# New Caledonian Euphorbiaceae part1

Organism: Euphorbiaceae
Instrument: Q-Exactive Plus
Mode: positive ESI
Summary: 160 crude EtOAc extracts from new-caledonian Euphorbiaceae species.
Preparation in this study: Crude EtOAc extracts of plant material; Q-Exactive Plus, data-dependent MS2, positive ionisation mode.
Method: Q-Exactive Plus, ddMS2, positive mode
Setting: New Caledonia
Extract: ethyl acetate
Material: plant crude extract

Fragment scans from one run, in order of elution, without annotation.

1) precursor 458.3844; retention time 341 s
strong (>30%): 60.0451 202.1437 282.2789
medium (5-30%): 81.0704 83.0860 95.0859 97.1015 184.1331 264.2682 270.2789 283.2823 300.2893
weak (<5%): 56.0501 57.0706 69.0704 74.0606 109.1013 252.2689

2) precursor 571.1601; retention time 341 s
strong (>30%): 283.0963 301.1069
medium (5-30%): 225.0912 241.0859 243.0651 269.0807 271.0603 286.0837 302.1104
weak (<5%): 215.0705 284.0993

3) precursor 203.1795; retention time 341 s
strong (>30%): 95.0859 105.0701 107.0858 109.1015 119.0857 133.1012 147.1168 203.1794
medium (5-30%): 55.0549 67.0549 69.0705 81.0704 84.9602 91.0546 93.0703 121.1013 123.1169 135.1169 148.1203 161.1324 175.1480
weak (<5%): 79.0547 83.0860 110.1048 134.1045 145.1013

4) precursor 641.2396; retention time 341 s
strong (>30%): 281.1170 296.1407
medium (5-30%): 236.1200 253.1222 257.0806 263.1052 264.1140 265.1221 266.1293 267.0652 269.0813 279.1022 282.1242 283.1317 285.0747 295.1324 297.1452 311.1272 312.1349 469.1643 489.1697 503.1903 520.1891 521.1989 531.1796 535.2130 548.1866
weak (<5%): 533.1599

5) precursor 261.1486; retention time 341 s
strong (>30%): 261.1487
medium (5-30%): 232.1093
weak (<5%): 81.0703 93.0703 95.0860 107.0860 119.0857 121.1016 133.1012 135.1169 145.1013 159.1170 231.1009 233.1136 243.2110 246.1247

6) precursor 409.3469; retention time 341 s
strong (>30%): 95.0859 107.0858 108.0811 109.1014 121.1013 149.1324 163.1481 175.1481 177.1637 187.1481 203.1794 205.1587
medium (5-30%): 69.0704 81.0704 93.0703 105.0701 119.0857 123.1170 133.1012 135.0806 135.1168 145.1012 147.1168 161.1325 189.1637 191.1792 201.1634 409.3488

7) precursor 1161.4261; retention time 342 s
strong (>30%): 255.1015 283.0964 297.1120 298.1193
medium (5-30%): 227.1066 256.1055 265.0858 269.1171 284.1007 295.0964 299.1251

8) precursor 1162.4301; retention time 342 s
strong (>30%): 255.1015 283.0964 297.1120 298.1187
medium (5-30%): 227.1065 256.1051 265.0858 269.1171 284.1007 295.0965 299.1245
weak (<5%): 285.1093

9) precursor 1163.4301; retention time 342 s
strong (>30%): 255.1018 256.1053 283.0968 297.1123 298.1181
medium (5-30%): 227.1069 257.1083 265.0861 269.1173 270.1207 284.1008 285.1071 295.0968 299.1236 300.1281
weak (<5%): 237.0911

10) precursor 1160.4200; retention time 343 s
strong (>30%): 255.1017 283.0966 297.1122 298.1198
medium (5-30%): 227.1069 265.0860 269.1174 284.1014 295.0967 299.1259

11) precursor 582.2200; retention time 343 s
strong (>30%): 255.1016 298.1192
medium (5-30%): 227.1067 237.0909 256.1053 265.0857 269.1172 270.1207 283.0965 284.1013 295.0966 297.1121 299.1240
weak (<5%): 209.0964 228.1100 239.1068

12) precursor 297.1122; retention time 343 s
strong (>30%): 209.0962 237.0910 255.1016 269.1172
medium (5-30%): 57.0706 71.0862 210.0998 227.1067 238.0964 239.1062 254.0939 265.0860 270.1207 297.1122
weak (<5%): 283.0968

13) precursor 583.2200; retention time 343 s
strong (>30%): 255.1017 256.1051 298.1177 299.1229
medium (5-30%): 227.1068 228.1101 237.0911 238.0947 257.1080 265.0861 266.0893 269.1171 270.1205 283.0965 284.1005 285.1058 295.0968 296.0999 297.1121 300.1270
weak (<5%): 209.0961 210.0998 239.1072 240.1101 268.1057 271.1232

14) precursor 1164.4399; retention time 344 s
strong (>30%): 255.1017 256.1051 283.0966 297.1122 298.1176 299.1224
medium (5-30%): 227.1068 257.1079 265.0861 269.1173 270.1207 284.1006 285.1050 295.0967 296.0998 300.1269
weak (<5%): 228.1100 237.0914 266.0898

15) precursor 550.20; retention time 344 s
strong (>30%): 255.1017 295.0966 296.1000
medium (5-30%): 227.1067 228.1101 239.1065 241.0860 242.0896 256.1050 267.1016 268.1063 281.1171 282.1207 283.0963 284.1003
weak (<5%): 508.1521

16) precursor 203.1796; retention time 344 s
strong (>30%): 81.0705 95.0860 105.0703 107.0859 109.1015 119.0858 133.1013 147.1169 203.1796
medium (5-30%): 67.0550 69.0706 83.0860 84.9603 91.0548 93.0703 121.1015 123.1171 135.1169 148.1203 161.1325 175.1484
weak (<5%): 55.0550 79.0547 160.1245

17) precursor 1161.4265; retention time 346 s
strong (>30%): 255.1013 283.0962 297.1118 298.1193
medium (5-30%): 227.1062 256.1051 265.0855 269.1167 284.1001 295.0963 299.1242

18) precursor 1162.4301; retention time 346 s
strong (>30%): 255.1013 283.0962 297.1118 298.1188
medium (5-30%): 227.1065 256.1049 265.0858 269.1167 284.1001 285.1063 295.0963 299.1238

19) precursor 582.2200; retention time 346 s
strong (>30%): 255.1015 298.1191
medium (5-30%): 227.1066 229.1225 237.0911 256.1052 265.0859 269.1170 270.1205 283.0964 284.1012 295.0969 297.1121 299.1240
weak (<5%): 209.0963 239.1068

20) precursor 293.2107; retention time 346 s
strong (>30%): 125.0599
medium (5-30%): 55.0550 57.0706 67.0549 69.0705 71.0862 79.0547 81.0704 83.0497 93.0704 95.0496 95.0860 97.0652 107.0494 107.0858 111.0443 121.1014 126.0633 135.0806 139.0755 143.0703 149.0958 151.1115 153.0546 181.0855 247.2057 275.2001 293.2105

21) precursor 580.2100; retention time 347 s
strong (>30%): 255.1013 283.0962 298.1196
medium (5-30%): 227.1062 229.1222 256.1068 265.0858 269.1169 284.1013 295.0964 297.1118 299.1252
weak (<5%): 237.0906

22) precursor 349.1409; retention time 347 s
strong (>30%): 319.0933 334.1175 349.1439
medium (5-30%): 160.9983 335.1220

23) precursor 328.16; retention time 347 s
strong (>30%): 267.1376 268.1410 295.1326 296.1389 312.1352
medium (5-30%): 252.1141 253.1185 297.1114 297.1436 313.1386
weak (<5%): 298.1157

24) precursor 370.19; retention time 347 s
strong (>30%): 216.0657 217.0689
medium (5-30%): 153.1275 154.1308 218.0711
weak (<5%): 97.0652

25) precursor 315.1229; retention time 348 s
strong (>30%): 269.1172 287.1277
medium (5-30%): 241.1222 243.1379 255.1015 270.1207 288.1313

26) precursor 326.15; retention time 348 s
strong (>30%): 267.1379 295.1329 312.1355
medium (5-30%): 252.1145 283.1328 296.1406 297.1121

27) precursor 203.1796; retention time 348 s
strong (>30%): 95.0861 105.0704 109.1017 119.0859 133.1015 147.1171 203.1798
medium (5-30%): 67.0550 69.0707 81.0705 91.0547 93.0704 107.0860 121.1015 123.1170 135.1171 148.1205 161.1327 175.1484
weak (<5%): 55.0550 83.0863

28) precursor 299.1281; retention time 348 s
strong (>30%): 271.1333
medium (5-30%): 229.1227 239.1072 253.1227 255.1020 256.1093 272.1365 284.1041 299.1280
weak (<5%): 240.1142

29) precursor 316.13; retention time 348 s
strong (>30%): 269.1173 270.1206 287.1278
medium (5-30%): 241.1223 242.1257 243.1381 288.1312

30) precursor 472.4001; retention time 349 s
strong (>30%): 60.0451 216.1595 282.2791
medium (5-30%): 69.0705 74.0606 81.0704 95.0859 109.1015 198.1490 264.2687 270.2792 300.2895
weak (<5%): 56.0502 83.0860 252.2687

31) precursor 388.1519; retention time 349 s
strong (>30%): 238.0472
medium (5-30%): 109.0651 151.1118 239.0504 388.1523
weak (<5%): 74.0605 123.1166

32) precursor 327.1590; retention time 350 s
strong (>30%): 267.1376 295.1326 296.1397 312.1352
medium (5-30%): 252.1138 268.1410 297.1117 313.1393 327.1583
weak (<5%): 283.1334

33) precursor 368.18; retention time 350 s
strong (>30%): 216.0654 217.0687
medium (5-30%): 109.0650 151.1116 152.1150 218.0709

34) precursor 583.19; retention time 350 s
strong (>30%): 243.0652 253.1221 255.1013 256.1048 269.1168 281.1169 283.1320 298.1190 311.1276 312.1351 313.1422
medium (5-30%): 223.1118 227.1074 244.0689 251.1065 254.1261 257.1085 270.1208 271.0608 272.0676 279.1011 280.1074 282.1244 283.0971 284.1013 296.1019 297.1117 299.1247

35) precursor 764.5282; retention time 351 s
strong (>30%): 58.0658 86.0605 114.0552 114.1279 142.1226 170.1175
medium (5-30%): 86.0968 171.1122 187.1439 197.1285 197.1649 199.1804 215.1392 267.2065 306.2547 310.2125 321.2172 341.2185 352.2594 437.3121
weak (<5%): 72.0450 140.0707 196.1330 239.2112 413.2760

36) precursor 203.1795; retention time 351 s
strong (>30%): 95.0860 105.0702 109.1015 119.0858 133.1013 147.1168 203.1795
medium (5-30%): 67.0549 69.0705 81.0705 91.0546 93.0703 107.0859 121.1014 123.1170 135.1167 148.1199 161.0597 161.1325 175.1483
weak (<5%): 83.0860 106.0734

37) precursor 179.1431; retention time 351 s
strong (>30%): 67.0549 79.0548 81.0704 83.0497 91.0547 93.0703 95.0860 97.0652 119.0858 179.1431
medium (5-30%): 55.0550 69.0706 81.0340 83.0861 95.0495 97.1015 105.0703 107.0859 109.0652 109.1015 111.0807 113.0964 121.1014 133.1013 135.1170 147.0441 155.9746 161.1325

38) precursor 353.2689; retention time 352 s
strong (>30%): 57.0706 67.0549 81.0704 95.0860 109.1015 169.1223
medium (5-30%): 55.0551 57.0342 69.0705 71.0862 79.0548 83.0861 93.0704 97.1016 107.0858 119.0856 121.1013 123.1169 127.1119 135.1169 137.1323 149.1325 153.1274 155.1430 169.1588 183.1377 333.1521 335.1650

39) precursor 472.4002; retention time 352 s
strong (>30%): 60.0452 216.1599 282.2795
medium (5-30%): 57.0707 69.0706 74.0606 81.0705 83.0861 95.0860 97.1020 107.0859 109.1017 121.1012 198.1492 252.2684 264.2696 270.2788 283.2836 300.2903
weak (<5%): 56.0502 71.0862 93.0706 119.0860 189.1642 201.1640 217.1626

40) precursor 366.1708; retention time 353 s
strong (>30%): 151.1117 216.0654
medium (5-30%): 109.0650 152.1151 217.0688

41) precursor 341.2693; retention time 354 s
strong (>30%): 55.0550 57.0706 69.0706 81.0705 83.0861 95.0860 97.1016 109.1016
medium (5-30%): 67.0549 71.0862 79.0548 85.0655 85.1018 91.0547 93.0705 97.0652 105.0704 107.0860 111.1173 119.0859 121.1015 123.0807 123.1170 133.1013 135.1169 147.1171 149.1325 161.1324

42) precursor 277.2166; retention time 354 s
strong (>30%): 79.0549 81.0705 93.0704 107.0859 121.1015 135.1170
medium (5-30%): 55.0550 67.0549 69.0706 71.0862 83.0862 91.0547 95.0861 97.1018 105.0703 109.1016 119.0858 131.0855 133.1014 145.1019 147.1170 149.1326 161.1326 163.1482 171.1165 235.1695 277.2162
weak (<5%): 175.1484

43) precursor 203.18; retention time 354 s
strong (>30%): 81.0704 95.0859 105.0702 109.1015 119.0858 133.1013 147.1169 203.1795
medium (5-30%): 67.0549 69.0705 91.0547 93.0703 107.0859 121.1013 123.1171 135.1167 148.1202 161.1325 175.1482
weak (<5%): 55.0549 83.0862 84.9600

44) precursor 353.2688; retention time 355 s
strong (>30%): 57.0706 67.0549 69.0706 71.0862 81.0705 83.0861 93.0704 95.0860 107.0859 109.1015 121.1015 153.1275 169.1588 183.1381
medium (5-30%): 55.0186 55.0550 57.0343 64.0899 79.0548 97.0653 97.1017 99.0810 119.0859 123.1171 135.1170 169.1227 189.0054 251.2370

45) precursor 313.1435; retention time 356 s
strong (>30%): 253.1221 281.1169 282.1243 298.1192 313.1428
medium (5-30%): 238.0983 254.1255 267.1014 269.1170 270.1215 283.0962 283.1284 286.0893 297.1119 299.1228
weak (<5%): 266.0930

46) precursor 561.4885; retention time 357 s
strong (>30%): 67.0548 69.0705 81.0704 83.0860 95.0859 97.1014 109.1014
medium (5-30%): 55.0548 57.0705 71.0861 79.0544 93.0702 107.0859 111.1170 119.0857 121.1013 123.1169 125.0962 133.1011 135.1166 137.1323 145.1010 149.1323 151.1479 159.1165 165.1639 173.1326 307.2617

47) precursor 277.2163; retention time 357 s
strong (>30%): 67.0548 69.0705 79.0547 81.0340 81.0703 93.0702 95.0495 95.0858 105.0702 107.0858 109.1014 119.0857 121.1012 133.1012 151.1116 277.2158
medium (5-30%): 55.0549 57.0706 71.0861 83.0496 83.0859 91.0546 109.0650 135.1167 147.1168 149.1323 161.1322 165.1273

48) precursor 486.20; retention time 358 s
strong (>30%): 239.1067 240.1102 257.0808
medium (5-30%): 60.0451 189.0910 230.1748 258.0842 267.1014 397.1794 398.1859 414.1830 415.1507 416.1564 426.1815 429.2071 430.2100 486.1996
weak (<5%): 219.1012 224.0831

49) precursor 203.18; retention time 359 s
strong (>30%): 81.0704 95.0859 105.0702 109.1014 119.0857 133.1012 147.1168 203.1794
medium (5-30%): 67.0548 69.0705 91.0545 93.0703 107.0859 121.1013 123.1170 135.1169 148.1199 160.1248 161.1325 175.1483
weak (<5%): 55.0550 83.0860

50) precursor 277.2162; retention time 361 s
strong (>30%): 67.0549 69.0705 79.0548 81.0340 81.0704 93.0703 95.0495 95.0859 105.0702 107.0858 109.1014 121.1014 135.1168 277.2161
medium (5-30%): 55.0550 57.0706 71.0861 83.0496 83.0861 91.0547 109.0650 119.0856 133.1013 147.1167 149.1324 151.1116 161.1324 165.1274

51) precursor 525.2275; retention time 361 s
strong (>30%): 397.1802 441.1694 451.1535 469.1645
medium (5-30%): 121.0651 161.0963 175.1118 203.1069 215.1069 229.1219 239.1062 241.1219 269.1164 279.1016 321.1116 349.1061 395.1636 413.1749 423.1536 426.1465 436.1283 438.2177 442.1729 448.2038 452.1577 466.2141 470.1685 479.2194
